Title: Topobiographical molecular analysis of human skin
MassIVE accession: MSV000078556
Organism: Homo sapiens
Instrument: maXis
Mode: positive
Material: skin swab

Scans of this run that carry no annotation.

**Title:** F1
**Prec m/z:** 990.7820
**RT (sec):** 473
Product m/z, intensity
109.102, 0.500
110.101, 0.455
177.119, 0.432
194.929, 0.477
283.266, 0.477
295.089, 0.500
494.829, 0.545
760.418, 0.455
933.985, 0.432
962.564, 0.455
963.650, 0.432
973.704, 1.000
974.713, 0.545
//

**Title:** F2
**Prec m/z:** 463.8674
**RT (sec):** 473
Product m/z, intensity
115.111, 0.278
117.089, 0.130
173.153, 0.488
174.156, 0.079
185.134, 0.122
214.156, 0.361
231.196, 0.172
232.189, 0.065
233.175, 0.107
243.178, 0.210
269.722, 0.066
270.226, 0.076
272.200, 0.091
289.238, 0.057
298.744, 0.071
301.219, 0.068
301.722, 0.068
340.211, 0.142
347.275, 0.076
383.315, 0.267
405.318, 0.076
452.847, 0.208
453.352, 0.156
453.853, 0.091
455.328, 1.000
455.827, 0.710
456.327, 0.127
456.829, 0.074
461.364, 0.059
461.869, 0.100
//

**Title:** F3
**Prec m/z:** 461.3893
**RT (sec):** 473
Product m/z, intensity
115.111, 0.168
116.116, 0.116
117.092, 0.245
173.153, 0.536
175.131, 0.100
185.136, 0.210
214.154, 0.600
231.196, 0.223
233.174, 0.148
243.176, 0.503
249.210, 0.113
251.185, 0.103
269.720, 0.158
270.218, 0.132
272.198, 0.216
289.238, 0.161
298.738, 0.165
331.217, 0.123
347.276, 0.126
359.257, 0.123
361.331, 0.106
362.332, 0.171
378.360, 0.103
383.314, 0.361
405.323, 0.126
444.330, 0.100
452.850, 0.961
453.352, 0.365
453.853, 0.148
454.322, 0.194
455.329, 1.000
455.830, 0.410
456.333, 0.171
//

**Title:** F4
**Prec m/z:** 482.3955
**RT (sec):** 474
Product m/z, intensity
111.117, 0.065
133.084, 0.111
141.112, 0.055
177.114, 0.062
178.113, 0.051
230.157, 0.058
232.130, 0.051
274.175, 0.051
298.181, 0.053
340.247, 0.055
347.733, 0.053
348.720, 0.102
349.215, 0.111
351.203, 0.053
357.272, 0.053
383.318, 0.069
384.313, 0.115
406.789, 0.053
436.215, 0.055
437.245, 0.072
463.274, 0.102
473.855, 1.000
474.355, 0.700
474.854, 0.210
476.335, 0.300
476.832, 0.411
477.345, 0.118
480.388, 0.127
//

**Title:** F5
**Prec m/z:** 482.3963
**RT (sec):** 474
Product m/z, intensity
102.068, 0.097
117.093, 0.090
125.130, 0.076
133.085, 0.198
141.166, 0.072
175.127, 0.072
188.107, 0.094
195.124, 0.076
226.878, 0.072
232.130, 0.086
243.142, 0.079
281.809, 0.079
340.709, 0.248
341.220, 0.076
349.224, 0.090
349.726, 0.079
351.199, 0.320
352.207, 0.140
383.323, 0.083
423.797, 0.076
434.083, 0.072
435.367, 0.137
465.336, 0.144
465.845, 0.076
473.857, 1.000
474.021, 0.083
474.261, 0.086
474.361, 0.536
474.859, 0.198
475.867, 0.079
476.333, 0.410
476.836, 0.342
477.333, 0.169
479.227, 0.086
480.392, 0.147
//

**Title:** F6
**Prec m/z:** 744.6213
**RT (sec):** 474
Product m/z, intensity
115.111, 0.989
117.093, 0.256
133.089, 0.337
173.152, 0.907
174.150, 0.488
175.131, 0.756
176.136, 0.314
185.135, 0.279
212.177, 0.256
214.150, 0.430
215.180, 0.256
231.196, 1.000
233.171, 0.419
233.209, 0.279
241.200, 0.302
267.166, 0.291
268.194, 0.279
269.722, 0.710
270.222, 0.488
289.236, 0.523
291.215, 0.326
298.743, 0.442
299.232, 0.302
300.703, 0.384
301.213, 0.302
311.220, 0.349
327.763, 0.454
328.263, 0.279
405.323, 0.384
425.333, 0.302
463.363, 0.349
537.468, 0.291
548.079, 0.279
724.514, 0.291
727.559, 0.942
728.557, 0.407
//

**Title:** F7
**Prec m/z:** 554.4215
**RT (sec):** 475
Product m/z, intensity
99.047, 0.062
100.048, 0.086
109.079, 0.086
111.046, 0.065
133.086, 0.124
155.069, 0.062
163.084, 0.065
170.091, 0.062
173.157, 0.059
199.104, 0.068
223.052, 0.068
267.267, 0.077
311.294, 1.000
312.297, 0.124
318.173, 0.068
337.696, 0.059
339.723, 0.086
347.165, 0.095
349.191, 0.059
371.213, 0.059
378.206, 0.062
393.660, 0.059
410.805, 0.065
415.187, 0.059
458.146, 0.068
471.270, 0.065
527.403, 0.062
528.581, 0.068
543.875, 0.065
545.880, 0.154
546.380, 0.219
546.873, 0.101
548.361, 0.251
548.861, 0.124
550.884, 0.080
551.389, 0.071
//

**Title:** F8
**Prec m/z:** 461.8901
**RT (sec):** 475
Product m/z, intensity
115.112, 0.351
117.092, 0.220
133.086, 0.212
173.154, 0.269
185.135, 0.159
214.155, 0.257
231.195, 0.188
232.129, 0.180
233.177, 0.110
269.724, 0.184
272.193, 0.167
289.245, 0.127
301.221, 0.184
301.716, 0.114
330.239, 0.143
352.714, 0.118
383.312, 0.359
451.844, 0.502
452.344, 0.188
452.851, 0.604
453.349, 0.404
454.322, 0.498
454.824, 0.216
455.328, 1.000
455.830, 0.698
456.337, 0.253
460.356, 0.216
//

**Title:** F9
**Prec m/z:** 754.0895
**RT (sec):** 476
Product m/z, intensity
115.112, 0.107
117.090, 0.081
173.153, 0.124
175.133, 0.045
214.148, 0.036
231.196, 0.077
233.175, 0.057
243.177, 0.035
298.740, 0.032
311.226, 0.045
356.780, 0.035
369.260, 0.035
371.244, 0.038
379.684, 0.032
563.372, 0.041
671.055, 0.032
677.472, 0.042
718.522, 0.043
743.049, 0.061
743.572, 0.095
744.567, 0.059
747.050, 0.041
751.054, 0.032
751.572, 1.000
751.714, 0.032
752.074, 0.911
752.493, 0.041
752.572, 0.509
//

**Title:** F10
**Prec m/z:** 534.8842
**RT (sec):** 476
Product m/z, intensity
115.076, 0.091
205.193, 0.087
219.117, 0.104
252.126, 0.091
262.201, 0.109
286.168, 0.091
291.218, 0.104
303.155, 0.091
309.100, 0.087
311.294, 1.000
311.366, 0.091
312.296, 0.248
312.780, 0.104
383.759, 0.104
435.310, 0.091
443.377, 0.113
450.210, 0.087
451.861, 0.100
471.800, 0.091
474.343, 0.087
515.278, 0.091
523.861, 0.513
524.361, 0.222
524.866, 0.200
525.373, 0.178
526.341, 0.287
526.408, 0.104
526.854, 0.235
531.855, 0.096
531.887, 0.104
532.379, 0.382
532.524, 0.109
532.880, 0.417
533.378, 0.161
//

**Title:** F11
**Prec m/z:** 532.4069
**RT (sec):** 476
Product m/z, intensity
133.088, 0.161
152.145, 0.080
219.011, 0.077
297.947, 0.080
307.174, 0.088
310.839, 0.065
311.294, 1.000
312.299, 0.222
329.201, 0.092
334.837, 0.080
368.216, 0.073
390.727, 0.096
411.281, 0.080
490.412, 0.080
494.780, 0.073
523.860, 0.188
523.938, 0.088
524.361, 0.061
524.868, 0.088
526.341, 0.276
526.839, 0.418
527.366, 0.073
529.374, 0.096
529.867, 0.077
530.379, 0.080
//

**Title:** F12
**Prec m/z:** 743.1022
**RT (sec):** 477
Product m/z, intensity
100.957, 0.213
115.111, 0.859
117.091, 0.354
169.055, 0.189
173.153, 1.000
174.154, 0.228
175.139, 0.347
177.151, 0.189
195.149, 0.197
214.157, 0.181
231.194, 0.449
233.175, 0.465
234.172, 0.181
249.981, 0.228
269.719, 0.362
283.261, 0.181
289.237, 0.677
291.219, 0.236
298.736, 0.339
301.714, 0.354
307.247, 0.181
327.756, 0.567
330.237, 0.205
347.282, 0.220
350.764, 0.197
356.789, 0.323
385.805, 0.181
405.335, 0.181
417.802, 0.205
429.273, 0.268
473.358, 0.197
656.992, 0.189
687.043, 0.197
728.474, 0.228
734.545, 0.228
740.048, 0.284
//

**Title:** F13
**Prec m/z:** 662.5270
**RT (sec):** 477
Product m/z, intensity
107.969, 0.539
117.091, 0.667
145.124, 1.000
217.167, 0.718
316.325, 0.513
367.236, 0.564
467.277, 0.539
477.570, 0.564
569.856, 0.487
622.856, 0.539
658.554, 0.410
659.545, 0.539
659.925, 0.487
660.636, 0.743
//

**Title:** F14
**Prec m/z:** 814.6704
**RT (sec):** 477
Product m/z, intensity
141.114, 0.537
159.099, 0.352
175.161, 0.389
221.139, 0.426
285.170, 0.408
309.228, 0.537
311.205, 0.278
339.320, 0.296
360.059, 0.389
379.921, 0.352
383.343, 0.500
483.760, 0.371
485.322, 0.352
515.425, 0.296
527.298, 0.500
576.877, 0.389
595.374, 0.352
663.828, 0.500
797.603, 1.000
798.603, 0.630
799.595, 0.630
804.069, 0.426
812.605, 0.371
//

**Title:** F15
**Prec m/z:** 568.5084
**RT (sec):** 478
Product m/z, intensity
133.085, 0.107
133.106, 0.049
139.149, 0.073
144.077, 0.049
162.125, 0.104
169.190, 0.062
177.113, 0.049
179.125, 0.049
196.978, 0.060
221.139, 0.052
235.182, 0.055
269.282, 0.055
270.287, 0.042
283.177, 0.049
309.190, 0.057
311.298, 0.039
312.292, 0.057
313.308, 0.075
327.202, 0.109
328.206, 0.052
357.333, 0.062
358.335, 0.049
436.821, 0.049
527.134, 0.052
536.991, 0.052
551.450, 1.000
552.455, 0.403
552.510, 0.052
553.454, 0.125
554.472, 0.052
565.484, 0.062
565.573, 0.049
566.851, 0.049
//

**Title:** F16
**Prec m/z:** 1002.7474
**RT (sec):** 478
Product m/z, intensity
117.013, 0.051
175.132, 0.064
227.200, 0.051
311.295, 1.000
312.297, 0.255
353.081, 0.051
418.213, 0.056
447.725, 0.051
498.089, 0.053
618.339, 0.051
700.733, 0.056
985.661, 0.048
986.650, 0.082
//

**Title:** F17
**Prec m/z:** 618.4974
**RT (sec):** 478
Product m/z, intensity
199.104, 0.709
271.263, 0.677
279.927, 0.677
281.109, 0.645
285.274, 0.645
309.264, 0.645
311.293, 0.581
344.902, 0.839
349.169, 0.709
515.328, 0.839
535.313, 0.613
582.441, 0.516
601.800, 0.742
615.497, 0.581
616.916, 1.000
//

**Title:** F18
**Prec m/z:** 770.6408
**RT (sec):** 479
Product m/z, intensity
109.106, 0.100
111.111, 0.105
117.090, 0.176
123.119, 0.105
133.085, 0.342
140.145, 0.100
163.109, 0.100
178.118, 0.100
215.142, 0.110
268.842, 0.100
273.258, 0.105
275.279, 0.105
283.266, 0.100
295.905, 0.110
309.195, 0.110
327.198, 0.121
339.323, 0.116
346.225, 0.100
353.212, 0.156
354.232, 0.105
365.151, 0.100
426.876, 0.126
492.863, 0.100
510.303, 0.105
511.310, 0.110
533.444, 0.141
605.385, 0.131
733.468, 0.100
748.540, 0.100
753.572, 1.000
754.575, 0.552
755.590, 0.196
761.855, 0.121
768.063, 0.126
768.278, 0.100
768.734, 0.110
//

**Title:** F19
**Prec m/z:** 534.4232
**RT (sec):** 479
Product m/z, intensity
100.088, 0.086
107.962, 0.073
109.102, 0.073
157.132, 0.083
177.050, 0.063
222.868, 0.066
254.135, 0.073
255.230, 0.063
267.277, 0.053
311.294, 1.000
312.298, 0.159
321.733, 0.083
355.329, 0.063
377.212, 0.122
434.791, 0.066
516.420, 0.066
525.286, 0.099
525.877, 0.324
526.276, 0.079
526.378, 0.384
526.885, 0.056
528.358, 0.215
528.853, 0.166
529.519, 0.063
531.420, 0.066
531.901, 0.103
532.364, 0.063
//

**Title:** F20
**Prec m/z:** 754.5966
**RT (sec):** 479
Product m/z, intensity
115.111, 0.098
117.090, 0.077
173.153, 0.207
175.133, 0.104
185.135, 0.038
231.195, 0.147
233.171, 0.063
270.223, 0.043
290.249, 0.052
292.240, 0.046
365.139, 0.057
369.262, 0.086
424.317, 0.041
475.838, 0.038
480.381, 0.040
601.800, 0.041
743.067, 0.040
743.563, 0.124
744.068, 0.037
745.546, 0.047
750.757, 0.038
751.575, 1.000
751.654, 0.058
752.074, 0.945
752.246, 0.043
752.487, 0.040
752.510, 0.060
752.579, 0.597
753.077, 0.175
//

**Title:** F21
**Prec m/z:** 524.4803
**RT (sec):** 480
Product m/z, intensity
133.086, 0.080
177.111, 0.060
221.137, 0.055
265.165, 0.067
283.176, 0.170
284.180, 0.032
311.290, 0.084
313.311, 0.050
357.336, 0.039
507.425, 1.000
507.485, 0.035
508.428, 0.322
509.436, 0.049
//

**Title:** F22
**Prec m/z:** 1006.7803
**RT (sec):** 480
Product m/z, intensity
93.067, 0.045
220.072, 0.048
295.195, 0.045
309.273, 0.048
311.294, 1.000
312.300, 0.200
352.229, 0.067
412.940, 0.045
443.361, 0.055
693.201, 0.055
761.372, 0.045
875.562, 0.041
914.656, 0.055
919.611, 0.079
920.614, 0.038
941.572, 0.057
989.701, 0.050
1002.707, 0.050
1003.409, 0.053
1003.671, 0.041
//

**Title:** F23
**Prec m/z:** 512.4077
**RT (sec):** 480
Product m/z, intensity
133.087, 0.091
159.099, 0.095
214.163, 0.087
217.956, 0.079
223.043, 0.087
230.150, 0.095
235.963, 0.099
275.877, 0.083
311.204, 0.079
311.294, 1.000
312.298, 0.209
318.720, 0.091
325.026, 0.075
333.195, 0.079
371.236, 0.095
431.246, 0.075
434.800, 0.075
465.264, 0.087
467.789, 0.079
503.869, 0.625
503.928, 0.079
503.981, 0.099
504.371, 0.640
504.871, 0.083
506.340, 0.289
506.842, 0.237
507.343, 0.075
508.589, 0.087
510.395, 0.142
510.451, 0.087
//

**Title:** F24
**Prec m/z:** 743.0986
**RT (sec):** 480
Product m/z, intensity
115.076, 0.211
115.112, 0.544
117.090, 0.474
173.155, 0.702
175.134, 0.333
182.085, 0.237
199.165, 0.202
221.141, 0.193
231.120, 0.184
231.197, 1.000
233.177, 0.623
241.196, 0.211
243.176, 0.219
269.721, 0.684
272.189, 0.211
284.268, 0.202
289.236, 0.316
290.237, 0.281
298.740, 0.754
300.234, 0.246
327.761, 0.518
328.271, 0.211
329.258, 0.211
337.272, 0.202
347.282, 0.193
349.258, 0.246
362.770, 0.193
385.803, 0.202
389.252, 0.193
414.832, 0.544
530.934, 0.202
601.407, 0.254
698.619, 0.184
735.537, 0.237
//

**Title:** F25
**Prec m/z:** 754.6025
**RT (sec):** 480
Product m/z, intensity
115.111, 0.085
117.092, 0.047
173.154, 0.194
175.131, 0.038
233.172, 0.050
272.696, 0.051
289.236, 0.051
429.286, 0.033
737.533, 0.033
743.567, 0.065
744.054, 0.053
745.542, 0.053
751.573, 0.835
751.846, 0.033
752.074, 1.000
752.165, 0.033
752.210, 0.033
752.575, 0.506
753.082, 0.193
//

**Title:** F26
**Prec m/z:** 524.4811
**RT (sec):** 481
Product m/z, intensity
133.086, 0.163
177.110, 0.087
195.124, 0.038
225.258, 0.046
283.177, 0.250
284.177, 0.075
311.298, 0.067
313.307, 0.107
314.312, 0.041
357.337, 0.033
507.425, 1.000
508.430, 0.270
509.428, 0.081
//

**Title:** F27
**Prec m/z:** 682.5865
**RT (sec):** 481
Product m/z, intensity
133.086, 1.000
157.114, 0.241
181.199, 0.265
221.134, 0.181
222.149, 0.229
276.895, 0.265
284.261, 0.229
310.199, 0.301
337.105, 0.217
339.320, 0.217
365.141, 0.602
366.136, 0.217
367.145, 0.253
447.915, 0.253
481.851, 0.253
529.289, 0.241
533.447, 0.277
612.805, 0.229
622.494, 0.229
665.525, 0.590
666.524, 0.903
680.317, 0.229
680.547, 0.253
//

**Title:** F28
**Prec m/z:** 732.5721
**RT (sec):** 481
Product m/z, intensity
115.111, 0.619
117.091, 0.649
157.119, 0.227
173.112, 0.258
173.152, 1.000
174.147, 0.247
175.131, 0.464
176.131, 0.382
177.140, 0.237
203.162, 0.196
204.155, 0.258
231.201, 0.392
233.174, 0.722
249.105, 0.247
251.247, 0.196
256.168, 0.237
291.219, 0.351
299.731, 0.206
311.201, 0.206
349.256, 0.217
376.862, 0.217
447.246, 0.206
472.302, 0.227
491.844, 0.227
508.352, 0.206
511.323, 0.247
517.329, 0.237
522.402, 0.206
549.305, 0.227
561.746, 0.206
601.737, 0.217
653.146, 0.217
712.549, 0.402
728.580, 0.227
729.570, 0.526
730.435, 0.206
//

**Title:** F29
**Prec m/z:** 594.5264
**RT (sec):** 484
Product m/z, intensity
97.103, 0.116
107.072, 0.112
109.097, 0.092
117.088, 0.146
126.137, 0.092
133.085, 0.160
177.112, 0.097
179.124, 0.087
221.138, 0.141
242.030, 0.097
261.112, 0.097
265.161, 0.160
283.175, 0.068
295.298, 0.136
327.201, 0.253
339.317, 0.291
340.331, 0.175
383.355, 0.073
428.377, 0.097
489.415, 0.150
505.352, 0.102
533.440, 0.141
547.372, 0.097
577.466, 1.000
578.466, 0.490
579.463, 0.233
580.471, 0.170
//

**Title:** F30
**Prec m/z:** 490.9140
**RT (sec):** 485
Product m/z, intensity
115.111, 0.300
117.092, 0.106
173.154, 0.462
174.155, 0.053
175.133, 0.112
185.132, 0.081
214.156, 0.173
231.196, 0.193
232.195, 0.088
233.177, 0.107
243.175, 0.119
269.720, 0.132
270.220, 0.067
272.198, 0.111
289.236, 0.103
298.739, 0.094
299.242, 0.044
311.224, 0.046
327.759, 0.069
473.856, 0.044
481.871, 1.000
482.375, 0.352
482.876, 0.177
483.380, 0.046
484.350, 0.503
484.848, 0.361
485.354, 0.135
//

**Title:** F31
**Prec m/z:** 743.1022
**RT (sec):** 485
Product m/z, intensity
115.111, 0.197
117.090, 0.506
133.085, 0.148
173.153, 1.000
174.157, 0.272
175.133, 0.370
231.194, 0.889
232.210, 0.154
233.173, 0.827
241.081, 0.148
241.199, 0.241
243.177, 0.148
249.205, 0.154
269.722, 0.395
289.234, 0.469
298.742, 0.247
299.246, 0.432
308.241, 0.179
309.224, 0.222
313.978, 0.148
326.228, 0.160
327.755, 0.241
330.748, 0.148
347.274, 0.160
356.782, 0.204
359.256, 0.241
414.820, 0.333
444.353, 0.191
481.872, 0.160
501.903, 0.148
502.371, 0.167
515.725, 0.160
569.917, 0.148
591.461, 0.167
648.990, 0.148
739.551, 0.173
//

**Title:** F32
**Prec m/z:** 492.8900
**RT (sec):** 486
Product m/z, intensity
115.111, 0.335
117.091, 0.084
173.153, 0.790
174.159, 0.126
175.132, 0.081
185.134, 0.126
214.155, 0.253
231.194, 0.274
233.175, 0.093
241.199, 0.056
243.177, 0.227
251.182, 0.069
269.718, 0.147
270.222, 0.091
272.196, 0.287
272.697, 0.056
289.239, 0.077
298.739, 0.137
301.219, 0.188
330.239, 0.059
347.279, 0.071
481.871, 0.743
482.373, 0.430
482.876, 0.139
484.349, 1.000
484.850, 0.499
485.351, 0.195
490.385, 0.275
490.884, 0.143
491.386, 0.063
//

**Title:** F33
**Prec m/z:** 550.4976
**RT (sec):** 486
Product m/z, intensity
109.102, 0.042
111.117, 0.047
115.081, 0.064
123.113, 0.071
125.132, 0.044
133.085, 0.173
151.097, 0.047
174.157, 0.062
176.115, 0.047
176.133, 0.049
177.115, 0.049
178.113, 0.047
179.138, 0.051
193.187, 0.049
195.124, 0.044
201.112, 0.058
241.866, 0.044
251.275, 0.044
283.177, 0.436
284.180, 0.044
310.857, 0.053
314.267, 0.044
337.098, 0.042
339.327, 0.067
383.355, 0.067
415.756, 0.051
446.396, 0.047
449.385, 0.058
467.403, 0.064
471.361, 0.111
471.401, 0.076
472.370, 0.073
527.878, 0.044
533.443, 1.000
534.443, 0.425
535.438, 0.087
//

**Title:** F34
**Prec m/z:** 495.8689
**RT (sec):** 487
Product m/z, intensity
115.111, 0.164
117.090, 0.149
173.153, 0.613
174.155, 0.065
185.134, 0.227
186.122, 0.082
214.155, 0.495
231.196, 0.147
232.198, 0.122
233.176, 0.086
243.175, 0.261
272.197, 0.111
272.699, 0.154
301.216, 0.095
301.721, 0.156
330.235, 0.093
330.737, 0.082
331.240, 0.072
372.241, 0.105
387.281, 0.111
484.351, 0.690
484.850, 0.817
485.352, 0.371
487.331, 0.112
492.865, 1.000
493.365, 0.968
493.869, 0.543
//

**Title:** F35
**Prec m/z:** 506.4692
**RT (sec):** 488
Product m/z, intensity
98.105, 0.062
107.967, 0.058
117.095, 0.062
123.119, 0.078
133.085, 0.146
151.100, 0.078
173.151, 0.062
177.114, 0.065
221.140, 0.062
221.164, 0.078
227.237, 0.065
239.148, 0.393
255.156, 0.062
270.971, 0.062
272.190, 0.065
338.888, 0.078
339.327, 0.065
358.736, 0.065
362.902, 0.075
366.133, 0.049
383.340, 0.042
405.271, 0.081
424.278, 0.088
446.392, 0.042
467.345, 0.062
467.801, 0.042
473.841, 0.065
485.806, 0.052
489.416, 1.000
490.425, 0.390
491.428, 0.091
492.430, 0.081
503.325, 0.055
503.815, 0.062
//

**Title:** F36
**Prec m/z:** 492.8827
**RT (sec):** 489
Product m/z, intensity
101.098, 0.092
115.111, 0.278
117.092, 0.462
173.153, 0.651
174.157, 0.108
175.130, 0.118
214.155, 0.176
231.196, 0.244
233.174, 0.205
241.195, 0.121
243.177, 0.108
269.719, 0.220
272.193, 0.257
289.237, 0.108
301.215, 0.257
347.285, 0.102
356.785, 0.168
481.871, 0.892
482.373, 0.622
482.872, 0.247
484.349, 1.000
484.849, 0.649
485.351, 0.173
490.384, 0.215
490.886, 0.207
//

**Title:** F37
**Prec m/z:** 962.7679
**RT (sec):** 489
Product m/z, intensity
99.080, 0.104
115.109, 0.288
116.113, 0.174
117.091, 0.189
173.153, 0.821
174.156, 0.139
191.162, 0.099
211.127, 0.095
231.195, 1.000
232.204, 0.169
233.175, 0.174
234.176, 0.174
247.189, 0.099
259.097, 0.099
271.148, 0.104
289.237, 0.288
291.133, 0.114
291.221, 0.104
307.240, 0.159
311.290, 0.114
346.806, 0.099
347.277, 0.393
349.247, 0.159
350.269, 0.194
365.292, 0.104
405.323, 0.164
424.341, 0.109
463.365, 0.199
465.326, 0.209
541.400, 0.109
618.329, 0.104
938.091, 0.109
945.708, 0.547
946.718, 0.174
947.719, 0.179
960.720, 0.169
//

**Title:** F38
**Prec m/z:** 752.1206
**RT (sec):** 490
Product m/z, intensity
115.112, 0.402
117.090, 0.332
173.152, 0.835
175.132, 0.196
185.135, 0.210
203.162, 0.178
214.157, 0.227
231.194, 0.724
233.174, 0.304
241.200, 0.224
243.177, 0.371
269.716, 1.000
272.197, 0.143
289.235, 0.280
298.741, 0.419
299.242, 0.157
301.219, 0.157
311.216, 0.168
327.760, 0.360
347.276, 0.280
367.261, 0.189
405.321, 0.168
463.366, 0.143
627.971, 0.143
743.063, 0.353
743.557, 0.175
744.056, 0.171
745.545, 0.147
746.047, 0.210
//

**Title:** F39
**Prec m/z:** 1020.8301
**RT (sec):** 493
Product m/z, intensity
173.147, 0.425
175.132, 0.475
196.872, 0.525
271.148, 0.475
275.144, 0.550
289.235, 1.000
322.268, 0.575
329.236, 0.500
757.016, 0.475
806.167, 0.475
857.877, 0.575
862.531, 0.475
883.963, 0.475
//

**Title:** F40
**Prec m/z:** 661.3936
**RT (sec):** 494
Product m/z, intensity
108.080, 0.279
111.119, 0.233
127.144, 0.244
142.937, 0.279
193.043, 0.267
195.057, 0.256
197.092, 0.244
221.149, 0.267
237.073, 0.337
239.085, 0.488
240.090, 0.233
254.141, 0.244
265.101, 0.267
283.113, 0.372
287.152, 0.256
309.126, 0.407
331.155, 0.244
365.133, 0.337
434.368, 0.244
538.462, 0.326
541.404, 1.000
542.411, 0.488
543.369, 0.279
543.409, 0.326
557.873, 0.244
578.406, 0.244
581.400, 0.360
581.459, 0.233
582.491, 0.860
585.322, 0.233
599.388, 0.233
621.908, 0.372
628.958, 0.291
653.973, 0.267
657.481, 0.244
657.996, 0.279
//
